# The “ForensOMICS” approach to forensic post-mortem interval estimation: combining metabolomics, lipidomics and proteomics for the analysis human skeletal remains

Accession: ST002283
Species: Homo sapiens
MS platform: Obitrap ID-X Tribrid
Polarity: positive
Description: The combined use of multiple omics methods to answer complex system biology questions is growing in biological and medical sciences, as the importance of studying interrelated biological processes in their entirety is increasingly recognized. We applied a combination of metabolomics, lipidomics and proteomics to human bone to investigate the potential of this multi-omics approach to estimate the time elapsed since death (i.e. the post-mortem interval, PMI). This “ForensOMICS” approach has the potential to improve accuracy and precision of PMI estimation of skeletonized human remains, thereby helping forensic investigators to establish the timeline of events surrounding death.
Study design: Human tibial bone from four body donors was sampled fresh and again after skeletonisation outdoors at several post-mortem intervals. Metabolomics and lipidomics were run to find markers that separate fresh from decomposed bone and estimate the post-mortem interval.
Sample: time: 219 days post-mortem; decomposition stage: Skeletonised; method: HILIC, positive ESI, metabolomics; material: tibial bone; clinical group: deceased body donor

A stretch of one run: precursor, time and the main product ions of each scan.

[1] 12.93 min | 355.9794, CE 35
#Peak m/z	Abund
117.8347	0.66
203.2396	0.70
216.9496	1.00
232.1366	0.70

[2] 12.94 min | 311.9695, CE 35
#Peak m/z	Abund
64.8175	0.53
71.1584	0.44
75.6137	0.49
85.4902	0.50
94.5634	0.54
105.5489	0.62
147.3345	0.83
147.3440	0.79
147.3536	0.99
147.3629	0.71
147.3728	0.65
169.5508	0.61
173.4583	1.00
291.3742	0.57

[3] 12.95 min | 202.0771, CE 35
#Peak m/z	Abund
55.7150	0.03
98.8986	0.03
102.0907	0.04
109.5081	0.03
124.3165	0.03
139.6044	0.03
173.4585	0.11
189.3473	0.04
202.0769	1.00

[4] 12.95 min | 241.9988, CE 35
#Peak m/z	Abund
77.0348	0.14
84.9592	0.39
100.8900	0.15
108.9187	0.15
162.9929	0.36
190.9880	0.34
205.8403	0.15
218.9827	1.00
219.2188	0.14
241.9986	0.31

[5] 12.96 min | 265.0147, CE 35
#Peak m/z	Abund
98.9772	0.02
116.9876	0.05
134.9981	0.15
144.9825	0.06
153.0086	0.03
162.9930	0.20
172.9773	0.10
190.9878	0.35
200.9722	0.38
214.0036	0.03
218.9826	1.00
223.9881	0.05
241.9986	0.09

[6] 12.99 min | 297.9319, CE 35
#Peak m/z	Abund
87.0436	0.89
133.1474	0.70
243.1163	0.64
292.9260	1.00

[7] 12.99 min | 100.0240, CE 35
#Peak m/z	Abund
55.0541	0.55
58.0286	1.00
69.0333	0.23
83.0851	0.19

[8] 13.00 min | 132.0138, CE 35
#Peak m/z	Abund
57.6885	0.27
69.1161	0.29
75.3784	0.27
78.4398	0.27
84.3816	0.28
86.0960	1.00
87.9590	0.30
88.8518	0.29
104.1457	0.29
105.2608	0.30
116.2294	0.27

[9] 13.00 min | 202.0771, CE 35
#Peak m/z	Abund
53.3827	0.03
54.6204	0.03
60.3456	0.03
60.8824	0.03
65.5430	0.03
71.2468	0.03
102.0916	0.05
102.1992	0.03
118.2076	0.04
124.4086	0.03
130.4917	0.03
133.8776	0.03
137.5185	0.03
173.4578	0.09
202.0770	1.00

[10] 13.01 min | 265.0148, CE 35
#Peak m/z	Abund
55.0730	0.04
116.9877	0.06
134.9983	0.14
153.0085	0.06
162.9930	0.16
172.9775	0.10
190.9877	0.27
200.9722	0.32
218.9827	1.00
241.9983	0.08

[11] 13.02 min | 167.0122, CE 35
#Peak m/z	Abund
86.9552	0.07
86.9924	0.08
100.0239	0.23
105.0029	0.09
118.0343	1.00
128.0186	0.14
136.0449	0.23
141.0503	0.11
146.0292	0.64

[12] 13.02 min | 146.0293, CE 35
#Peak m/z	Abund
61.9137	0.22
62.9287	1.00
86.0596	0.68
87.0630	0.96
103.8563	0.18
115.9230	0.19
121.9656	0.40
122.9687	0.25

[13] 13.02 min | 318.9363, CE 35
#Peak m/z	Abund
77.7871	0.14
77.8375	0.15
89.0591	0.16
102.3017	0.15
109.0445	0.16
110.1844	0.16
125.4062	0.14
143.2036	0.15
143.8776	0.16
157.6159	0.14
173.4602	1.00

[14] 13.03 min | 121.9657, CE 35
#Peak m/z	Abund
80.0489	0.81
93.0567	1.00

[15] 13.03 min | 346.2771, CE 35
#Peak m/z	Abund
70.0158	0.15
75.0257	0.78
81.0429	0.19
93.0361	1.00
113.8887	0.14
117.0724	0.41
134.0700	0.15
164.9197	0.23
244.9818	0.15
304.2297	0.92

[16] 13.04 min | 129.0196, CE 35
#Peak m/z	Abund
56.5348	0.83
86.3271	0.93
111.1148	1.00

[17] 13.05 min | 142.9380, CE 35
#Peak m/z	Abund
63.9174	0.69
73.0930	0.73
97.0754	1.00
105.8693	0.90

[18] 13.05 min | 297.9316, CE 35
#Peak m/z	Abund
87.0436	0.90
87.9802	0.78
160.0516	0.84
207.9100	0.77
215.1372	0.86
245.1502	1.00

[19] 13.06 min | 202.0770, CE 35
#Peak m/z	Abund
95.8893	0.03
101.0280	0.03
185.1295	0.03
202.0768	1.00

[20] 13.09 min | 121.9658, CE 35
#Peak m/z	Abund
53.0765	0.86
62.9286	1.00
87.8740	0.67
93.0567	0.84
94.0644	0.88
97.1167	0.78

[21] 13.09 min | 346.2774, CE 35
#Peak m/z	Abund
65.0704	0.16
75.0256	0.51
93.0361	0.89
110.1210	0.15
117.0724	0.43
117.8803	0.16
183.2309	0.16
304.2290	1.00

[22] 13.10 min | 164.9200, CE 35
#Peak m/z	Abund
51.6473	0.69
56.0062	0.74
67.3717	0.72
74.0970	0.73
88.7835	0.79
93.4387	0.65
103.5370	0.76
120.4999	0.74
126.5705	0.80
153.6887	0.86
164.9197	1.00

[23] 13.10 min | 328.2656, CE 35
#Peak m/z	Abund
62.0337	0.21
75.0257	0.50
93.0362	0.82
93.9432	0.19
98.9836	1.00
117.0726	0.35
223.9863	0.17
245.1559	0.18
311.2016	0.18
313.7344	0.18

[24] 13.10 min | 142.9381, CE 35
#Peak m/z	Abund
53.0824	0.40
68.0491	0.96
83.8756	0.41
97.0756	1.00
117.9227	0.41

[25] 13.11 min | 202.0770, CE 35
#Peak m/z	Abund
92.8824	0.04
102.0907	0.04
107.0408	0.03
202.0768	1.00

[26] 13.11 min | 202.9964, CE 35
#Peak m/z	Abund
54.9579	0.12
72.9475	0.12
74.9678	0.11
82.0135	0.30
84.0407	0.10
100.0239	1.00
117.0049	0.10
179.9808	0.52
179.9890	0.15
197.9909	0.23

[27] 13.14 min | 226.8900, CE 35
#Peak m/z	Abund
93.0694	0.37
100.1115	1.00
102.9071	0.32
121.0641	0.39

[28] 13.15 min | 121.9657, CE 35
#Peak m/z	Abund
62.9287	1.00
73.0059	0.54
90.0673	0.48
93.0567	0.57
98.0950	0.44
120.0444	0.51

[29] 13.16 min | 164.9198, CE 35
#Peak m/z	Abund
52.5111	0.80
60.8260	0.74
62.2247	0.88
76.5267	0.85
88.7402	0.89
103.7848	0.78
111.4075	0.85
164.9198	1.00

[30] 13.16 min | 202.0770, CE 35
#Peak m/z	Abund
92.0087	0.04
132.0758	0.03
162.0167	0.03
202.0767	1.00

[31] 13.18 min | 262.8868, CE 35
#Peak m/z	Abund
123.0933	0.30
129.5955	0.35
141.0266	0.32
147.2370	0.30
147.3470	0.33
147.3551	0.99
147.3643	0.65
147.3728	0.43
147.3818	0.42
164.9194	1.00
173.4618	0.81
227.5145	0.32

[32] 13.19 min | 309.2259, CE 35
#Peak m/z	Abund
59.0488	1.00
84.0825	0.25
119.8475	0.28
134.1450	0.24
228.1968	0.29

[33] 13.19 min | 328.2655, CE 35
#Peak m/z	Abund
75.0256	0.45
89.0590	0.23
93.0360	0.63
95.0320	0.18
98.9836	1.00
254.8511	0.19

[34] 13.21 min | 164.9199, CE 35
#Peak m/z	Abund
51.1812	0.91
59.0487	0.85
64.2081	1.00
78.4215	0.82
116.5670	0.93
130.0954	0.87

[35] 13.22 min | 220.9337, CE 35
#Peak m/z	Abund
73.0488	0.27
77.0735	0.30
90.9761	1.00
174.9380	0.27

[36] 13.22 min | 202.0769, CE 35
#Peak m/z	Abund
63.4318	0.03
73.3447	0.03
74.4632	0.03
87.3756	0.03
96.4391	0.03
99.9523	0.03
112.2009	0.03
112.5552	0.03
116.3824	0.04
124.6139	0.03
128.7949	0.03
129.5617	0.03
173.4612	0.11
202.0767	1.00

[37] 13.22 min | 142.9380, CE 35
#Peak m/z	Abund
51.0626	1.00
53.0088	0.82
115.8500	0.83

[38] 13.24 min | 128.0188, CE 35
#Peak m/z	Abund
51.8200	0.81
60.4184	0.82
68.4013	1.00
71.3972	0.76
80.2185	0.91
86.0599	0.88
86.9552	0.86
87.4183	0.95
87.5252	0.83
103.3873	0.85

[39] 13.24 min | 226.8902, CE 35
#Peak m/z	Abund
56.9032	0.27
90.9763	0.36
100.1114	1.00
142.8340	0.35
192.0822	0.30

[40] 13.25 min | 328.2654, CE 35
#Peak m/z	Abund
73.9366	0.12
75.0256	0.50
89.0592	0.23
93.0362	0.32
98.9836	1.00
111.9773	0.16
117.0726	0.29
135.1667	0.13

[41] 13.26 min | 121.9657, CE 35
#Peak m/z	Abund
80.0489	0.96
81.0062	0.70
94.0647	1.00

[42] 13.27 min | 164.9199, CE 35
#Peak m/z	Abund
53.9394	0.91
62.0629	1.00
88.9338	0.86
121.9898	0.89

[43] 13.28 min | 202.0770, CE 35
#Peak m/z	Abund
66.0740	0.03
67.0201	0.03
106.9028	0.03
202.0768	1.00

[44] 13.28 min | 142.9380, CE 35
#Peak m/z	Abund
60.0311	0.89
94.0506	0.78
106.9339	1.00
114.9357	0.96
123.1544	0.95

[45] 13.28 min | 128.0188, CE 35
#Peak m/z	Abund
52.9164	0.86
52.9178	0.80
64.5148	0.89
70.5269	1.00
76.3374	0.92
85.2006	0.95

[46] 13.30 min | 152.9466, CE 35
#Peak m/z	Abund
88.9898	0.48
102.0214	0.84
107.0002	1.00
108.0439	0.30
112.0056	0.31
130.0163	0.91

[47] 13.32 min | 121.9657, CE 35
#Peak m/z	Abund
107.0361	1.00

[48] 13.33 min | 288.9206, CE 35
#Peak m/z	Abund
57.0696	0.66
57.9826	0.28
90.9762	0.70
171.1372	1.00
237.9070	0.30

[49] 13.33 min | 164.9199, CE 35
#Peak m/z	Abund
50.9156	0.79
59.0879	0.83
70.8844	1.00
151.0560	0.94

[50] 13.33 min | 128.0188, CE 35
#Peak m/z	Abund
86.0598	1.00
90.9260	0.74
92.0269	0.74

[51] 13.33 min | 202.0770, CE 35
#Peak m/z	Abund
64.9549	0.03
72.0980	0.03
134.8280	0.03
172.1517	0.04
202.0768	1.00

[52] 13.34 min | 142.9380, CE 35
#Peak m/z	Abund
55.0789	0.94
61.9950	0.88
69.0445	1.00
100.9477	0.84

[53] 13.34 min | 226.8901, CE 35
#Peak m/z	Abund
54.3999	0.23
55.6108	0.21
57.8732	0.20
62.9990	0.20
63.6968	0.21
68.4134	0.21
100.1115	1.00
140.5172	0.21
140.5722	0.27
147.3332	0.20
147.3416	0.24
147.3508	0.39
147.3603	0.52
147.3678	0.28
147.3768	0.29
173.4616	0.60

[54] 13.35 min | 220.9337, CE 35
#Peak m/z	Abund
66.9828	0.37
90.9761	1.00
97.1014	0.41
98.0592	0.39
171.0987	0.39
185.9758	0.39

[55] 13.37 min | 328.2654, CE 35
#Peak m/z	Abund
75.0257	0.55
78.0880	0.17
89.0593	0.33
93.0361	0.60
98.9836	1.00
115.9138	0.18
117.0724	0.42
117.0795	0.15
142.1023	0.16
157.8051	0.17
158.1298	0.19

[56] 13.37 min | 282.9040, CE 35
#Peak m/z	Abund
60.9564	0.33
69.0977	0.35
73.9774	0.38
89.0592	1.00
154.8338	0.35
225.1641	0.34
238.9666	0.32
254.1972	0.42

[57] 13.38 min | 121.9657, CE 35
#Peak m/z	Abund
80.0490	0.79
93.0569	1.00
94.0647	0.79

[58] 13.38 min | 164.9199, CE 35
#Peak m/z	Abund
50.6658	0.70
51.7612	0.94
53.9133	0.82
55.8177	0.80
55.8198	0.83
61.6126	0.76
65.5091	0.82
67.3655	0.73
68.3280	0.74
71.3301	0.75
84.8500	0.76
93.1476	0.81
99.2337	0.78
106.8945	0.95
114.8344	1.00
117.5776	0.77

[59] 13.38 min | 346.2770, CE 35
#Peak m/z	Abund
73.0984	0.13
75.0256	0.56
93.0361	1.00
97.9160	0.17
117.0723	0.55
209.9789	0.16
227.8897	0.20
286.2198	0.31
304.2292	0.83
305.3094	0.18

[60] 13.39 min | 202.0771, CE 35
#Peak m/z	Abund
56.9494	0.03
112.1392	0.04
162.0708	0.03
202.0769	1.00

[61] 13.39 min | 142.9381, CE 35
#Peak m/z	Abund
51.9121	0.46
77.0971	0.48
87.9486	0.53
97.0756	1.00

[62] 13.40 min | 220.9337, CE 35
#Peak m/z	Abund
54.7802	0.17
55.2229	0.16
61.5612	0.17
61.7590	0.16
62.1677	0.17
67.7817	0.17
70.4115	0.20
71.8406	0.17
72.1773	0.18
76.5152	0.19
79.2251	0.18
85.6037	0.16
89.9256	0.19
90.9762	0.52
103.0677	0.17
173.4603	1.00

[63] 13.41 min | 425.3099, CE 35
#Peak m/z	Abund
82.8630	0.54
102.5606	0.47
104.3957	0.48
106.1802	0.43
122.6559	0.48
147.3524	0.76
147.3617	1.00
147.3712	0.76
147.3812	0.46
148.0178	0.50
152.0758	0.45
196.3166	0.54
248.8216	0.48
